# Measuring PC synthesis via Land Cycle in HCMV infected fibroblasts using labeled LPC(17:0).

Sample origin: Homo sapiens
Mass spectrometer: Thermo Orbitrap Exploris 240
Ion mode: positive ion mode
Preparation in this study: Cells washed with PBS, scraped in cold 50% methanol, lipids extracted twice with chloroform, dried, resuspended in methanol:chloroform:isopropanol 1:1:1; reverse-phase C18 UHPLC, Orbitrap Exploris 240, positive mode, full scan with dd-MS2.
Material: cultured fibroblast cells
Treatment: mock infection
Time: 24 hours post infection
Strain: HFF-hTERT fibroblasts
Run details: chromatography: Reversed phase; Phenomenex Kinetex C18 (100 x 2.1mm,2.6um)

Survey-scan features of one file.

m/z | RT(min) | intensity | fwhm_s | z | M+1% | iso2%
988.925 | 17.19 | 1.4e5 | 3 | - | - | -
824.770 | 17.19 | 1.4e5 | 7 | - | - | -
517.447 | 17.19 | 1.4e5 | 271 | - | - | -
514.395 | 17.19 | 1.4e5 | 5 | - | - | -
493.258 | 17.19 | 1.4e5 | 4 | - | - | -
740.676 | 17.19 | 1.3e5 | 62 | - | - | -
448.269 | 17.19 | 1.2e5 | 393 | - | - | -
454.374 | 17.19 | 1.2e5 | 72 | - | - | -
660.614 | 17.19 | 1.2e5 | 7 | - | - | -
810.754 | 17.19 | 1.2e5 | 12 | - | - | -
962.911 | 17.19 | 1.2e5 | 6 | 1 | 96 | -
720.410 | 17.19 | 1.2e5 | 4 | - | - | -
302.305 | 17.19 | 1.2e5 | 3 | - | - | -
718.530 | 17.19 | 1.2e5 | 5 | - | - | -
930.848 | 17.19 | 1.1e5 | 3 | - | - | -
660.353 | 17.19 | 1.1e5 | 139 | - | - | -
870.753 | 17.19 | 1.1e5 | 6 | 1 | 69 | -
312.326 | 17.19 | 1.1e5 | 7 | - | - | -
488.337 | 17.19 | 1.0e5 | 72 | - | - | -
531.462 | 17.19 | 1.0e5 | 7 | - | - | -
559.493 | 17.19 | 9.8e4 | 6 | - | - | -
972.894 | 17.19 | 9.6e4 | 7 | 1 | 60 | -
890.816 | 17.19 | 9.4e4 | 5 | - | - | -
946.879 | 17.19 | 9.3e4 | 5 | - | - | -
574.316 | 17.19 | 9.2e4 | 8 | - | - | -
908.863 | 17.19 | 9.2e4 | 3 | - | - | -
570.457 | 17.19 | 9.1e4 | 5 | - | - | -
601.486 | 17.19 | 9.0e4 | 4 | - | - | -
768.707 | 17.19 | 8.8e4 | 3 | - | - | -
762.457 | 17.19 | 8.7e4 | 11 | 1 | 41 | -
526.431 | 17.19 | 8.6e4 | 4 | - | - | -
614.484 | 17.19 | 8.5e4 | 5 | - | - | -
221.117 | 17.19 | 8.3e4 | 112 | - | - | -
540.535 | 17.19 | 8.3e4 | 5 | - | - | -
282.279 | 17.19 | 8.1e4 | 62 | - | - | -
470.369 | 17.19 | 8.1e4 | 15 | - | - | -
954.848 | 17.19 | 7.9e4 | 4 | 1 | 68 | -
678.363 | 17.19 | 7.9e4 | 166 | - | - | -
490.316 | 17.19 | 7.9e4 | 139 | - | - | -
396.347 | 17.19 | 7.6e4 | 32 | - | - | -
727.681 | 17.19 | 7.6e4 | 6 | - | - | -
690.499 | 17.19 | 7.6e4 | 19 | - | - | -
722.527 | 17.19 | 7.6e4 | 7 | - | - | -
660.592 | 17.19 | 7.4e4 | 12 | - | - | -
794.446 | 17.19 | 7.3e4 | 13 | - | - | -
752.400 | 17.19 | 7.2e4 | 11 | - | - | -
769.673 | 17.19 | 7.2e4 | 9 | - | - | -
475.297 | 17.19 | 7.0e4 | 11 | - | - | -
696.613 | 17.19 | 7.0e4 | 7 | - | - | -
512.415 | 17.19 | 7.0e4 | 7 | - | - | -
918.847 | 17.19 | 7.0e4 | 7 | - | - | -
762.557 | 17.19 | 6.6e4 | 14 | - | - | -
540.447 | 17.19 | 6.5e4 | 6 | - | - | -
796.739 | 17.19 | 6.4e4 | 7 | - | - | -
979.851 | 17.19 | 6.4e4 | 56 | - | - | -
641.546 | 17.19 | 6.4e4 | 3 | - | - | -
748.541 | 17.19 | 6.1e4 | 12 | - | - | -
371.315 | 17.19 | 6.1e4 | 37 | - | - | -
970.878 | 17.19 | 6.0e4 | 18 | - | - | -
640.551 | 17.19 | 5.8e4 | 67 | - | - | -
313.274 | 17.19 | 5.8e4 | 20 | - | - | -
449.155 | 17.19 | 5.5e4 | 60 | - | - | -
502.353 | 17.20 | 3.6e5 | 462 | - | - | -
657.585 | 17.20 | 1.7e5 | 162 | - | - | -
363.157 | 17.20 | 1.5e5 | 589 | - | - | -
725.365 | 17.20 | 1.4e5 | 286 | - | - | -
494.411 | 17.20 | 1.4e5 | 383 | - | - | -
934.878 | 17.20 | 1.3e5 | 6 | - | - | -
451.361 | 17.20 | 1.0e5 | 213 | - | - | -
516.332 | 17.20 | 1.0e5 | 186 | - | - | -
548.358 | 17.20 | 9.7e4 | 183 | - | - | -
405.210 | 17.20 | 9.1e4 | 35 | - | - | -
535.152 | 17.20 | 7.4e4 | 22 | - | - | -
573.492 | 17.20 | 6.7e4 | 69 | - | - | -
512.264 | 17.20 | 6.6e4 | 69 | - | - | -
968.863 | 17.20 | 5.7e4 | 101 | - | - | -
409.162 | 17.22 | 1.5e5 | 379 | - | - | -
209.201 | 17.24 | 7.7e4 | 337 | - | - | -
565.434 | 17.26 | 6.0e4 | 59 | - | - | -
517.219 | 17.30 | 7.1e4 | 94 | - | - | -
506.311 | 17.30 | 5.8e4 | 102 | - | - | -
382.171 | 17.45 | 1.7e5 | 416 | - | - | -
665.308 | 17.45 | 1.0e5 | 189 | - | - | -
878.814 | 17.45 | 6.2e4 | 9 | - | - | -
443.231 | 17.46 | 5.7e4 | 107 | - | - | -
424.217 | 17.48 | 1.7e5 | 439 | - | - | -
484.155 | 17.52 | 2.1e5 | 252 | 1 | 25 | -
554.347 | 17.52 | 8.0e4 | 66 | - | - | -
499.183 | 17.52 | 7.3e4 | 51 | - | - | -
600.520 | 17.53 | 3.3e5 | 419 | - | - | -
419.243 | 17.55 | 2.0e5 | 424 | - | - | -
428.176 | 17.55 | 8.8e4 | 146 | - | - | -
412.189 | 17.61 | 6.8e4 | 107 | - | - | -
420.246 | 17.65 | 6.0e4 | 148 | - | - | -
918.847 | 17.65 | 5.8e4 | 30 | - | - | -
381.297 | 17.67 | 8.9e4 | 355 | - | - | -
904.832 | 17.67 | 8.6e4 | 16 | - | - | -
767.412 | 17.67 | 6.1e4 | 130 | - | - | -
988.922 | 17.67 | 5.8e4 | 34 | 1 | 84 | -
601.523 | 17.68 | 1.4e5 | 101 | - | - | -
335.279 | 17.68 | 7.4e4 | 179 | - | - | -
574.202 | 17.68 | 5.8e4 | 90 | - | - | -
838.784 | 17.68 | 5.7e4 | 67 | 1 | 49 | -
491.231 | 17.70 | 6.2e4 | 71 | - | - | -
804.503 | 17.71 | 5.7e4 | 122 | - | - | -
531.272 | 17.76 | 1.9e5 | 422 | - | - | -
532.448 | 17.76 | 6.1e4 | 104 | - | - | -
464.373 | 17.78 | 1.1e5 | 398 | - | - | -
569.366 | 17.79 | 1.7e5 | 414 | - | - | -
466.145 | 17.79 | 6.6e4 | 116 | - | - | -
460.306 | 17.81 | 1.9e5 | 365 | - | - | -
377.196 | 17.83 | 1.3e5 | 480 | - | - | -
422.217 | 17.86 | 2.2e5 | 392 | - | - | -
904.831 | 17.89 | 6.7e4 | 11 | - | - | -
520.363 | 17.90 | 4.3e5 | 415 | - | - | -
450.358 | 17.93 | 2.7e5 | 535 | - | - | -
417.144 | 17.93 | 7.0e4 | 117 | - | - | -
576.417 | 17.93 | 5.7e4 | 75 | - | - | -
225.196 | 17.94 | 8.0e4 | 378 | - | - | -
461.309 | 17.94 | 6.2e4 | 206 | - | - | -
596.358 | 17.94 | 5.7e4 | 39 | - | - | -
878.817 | 17.97 | 9.3e4 | 36 | - | - | -
726.369 | 17.97 | 7.1e4 | 145 | - | - | -
579.271 | 17.98 | 6.0e4 | 106 | - | - | -
520.436 | 18.00 | 1.2e5 | 356 | - | - | -
478.389 | 18.04 | 5.5e5 | 520 | - | - | -
488.301 | 18.04 | 9.3e4 | 28 | 1 | 30 | -
611.413 | 18.04 | 6.3e4 | 111 | - | - | -
401.185 | 18.04 | 6.3e4 | 26 | - | - | -
506.347 | 18.05 | 7.1e4 | 89 | - | - | -
683.318 | 18.08 | 1.7e5 | 348 | 1 | 52 | -
526.202 | 18.15 | 1.1e5 | 175 | - | - | -
503.356 | 18.16 | 1.2e5 | 350 | - | - | -
878.817 | 18.16 | 6.8e4 | 11 | - | - | -
418.259 | 18.19 | 5.5e5 | 701 | - | - | -
457.136 | 18.19 | 1.2e5 | 129 | - | - | -
480.323 | 18.19 | 5.9e4 | 22 | - | - | -
550.353 | 18.23 | 1.9e5 | 419 | - | - | -
904.832 | 18.24 | 6.4e4 | 21 | - | - | -
741.679 | 18.29 | 6.7e4 | 74 | - | - | -
568.363 | 18.30 | 4.3e5 | 429 | - | - | -
484.275 | 18.30 | 9.6e4 | 234 | - | - | -
404.207 | 18.31 | 3.3e5 | 521 | - | - | -
426.342 | 18.31 | 6.0e4 | 228 | - | - | -
563.414 | 18.34 | 8.6e4 | 127 | - | - | -
548.394 | 18.35 | 5.6e4 | 64 | - | - | -
442.295 | 18.38 | 9.2e4 | 348 | - | - | -
904.832 | 18.44 | 7.0e4 | 5 | - | - | -
521.367 | 18.45 | 1.5e5 | 341 | - | - | -
878.816 | 18.48 | 6.0e4 | 12 | - | - | -
904.830 | 18.49 | 6.6e4 | 7 | - | - | -
703.584 | 18.66 | 7.0e4 | 120 | - | - | -
551.356 | 18.85 | 7.7e4 | 30 | - | - | -
610.410 | 18.88 | 1.3e5 | 324 | - | - | -
904.832 | 18.90 | 7.0e4 | 52 | - | - | -
467.165 | 19.01 | 1.0e5 | 260 | - | - | -
878.817 | 19.01 | 6.9e4 | 45 | - | - | -
484.275 | 19.05 | 7.5e4 | 65 | - | - | -
572.488 | 19.14 | 1.5e5 | 346 | - | - | -
353.266 | 19.15 | 6.8e4 | 234 | - | - | -
962.909 | 19.33 | 6.6e4 | 42 | - | - | -
401.185 | 19.38 | 5.6e4 | 70 | - | - | -
988.923 | 19.44 | 6.1e4 | 48 | 1 | 60 | -
440.358 | 19.59 | 1.3e5 | 285 | 1 | 24 | -
946.878 | 19.64 | 5.9e4 | 9 | - | - | -
357.318 | 19.72 | 8.9e4 | 235 | - | - | -
414.269 | 19.74 | 2.4e5 | 581 | - | - | -
904.832 | 19.77 | 6.6e4 | 12 | - | - | -
878.817 | 19.81 | 6.1e4 | 51 | - | - | -
532.363 | 19.85 | 6.7e4 | 53 | - | - | -
394.178 | 19.88 | 6.1e4 | 21 | - | - | -
685.435 | 19.99 | 5.9e4 | 8 | - | - | -
401.184 | 20.00 | 6.3e4 | 133 | - | - | -
591.459 | 20.22 | 5.4e5 | 577 | - | - | -
648.525 | 20.22 | 8.5e4 | 251 | - | - | -
212.201 | 20.23 | 6.0e4 | 14 | - | - | -
479.392 | 20.25 | 1.8e5 | 387 | 1 | 20 | -
904.830 | 20.33 | 6.7e4 | 4 | - | - | -
904.831 | 20.42 | 6.1e4 | 6 | - | - | -
904.830 | 20.49 | 6.1e4 | 10 | - | - | -
906.258 | 20.55 | 5.8e4 | 12 | - | - | -
564.431 | 20.57 | 2.2e5 | 576 | - | - | -
209.117 | 20.73 | 6.6e5 | 16 | - | - | -
904.832 | 20.75 | 7.5e4 | 22 | - | - | -
503.414 | 20.79 | 6.5e4 | 100 | - | - | -
959.882 | 20.93 | 9.9e4 | 73 | - | - | -
532.275 | 20.94 | 7.0e4 | 34 | - | - | -
410.348 | 21.03 | 8.6e4 | 44 | - | - | -
209.117 | 21.18 | 7.3e5 | 39 | - | - | -
484.275 | 21.19 | 8.1e4 | 137 | - | - | -
878.816 | 21.19 | 6.4e4 | 38 | - | - | -
474.071 | 21.30 | 1.6e5 | 215 | - | - | -
904.831 | 21.36 | 5.9e4 | 38 | - | - | -
349.295 | 21.37 | 6.8e4 | 33 | - | - | -
536.400 | 21.42 | 1.3e5 | 437 | - | - | -
420.345 | 21.44 | 7.8e4 | 202 | - | - | -
209.117 | 21.55 | 7.2e5 | 9 | - | - | -
513.842 | 21.55 | 9.1e4 | 90 | - | - | -
904.832 | 21.58 | 7.9e4 | 17 | - | - | -
535.397 | 21.60 | 3.7e5 | 579 | - | - | -
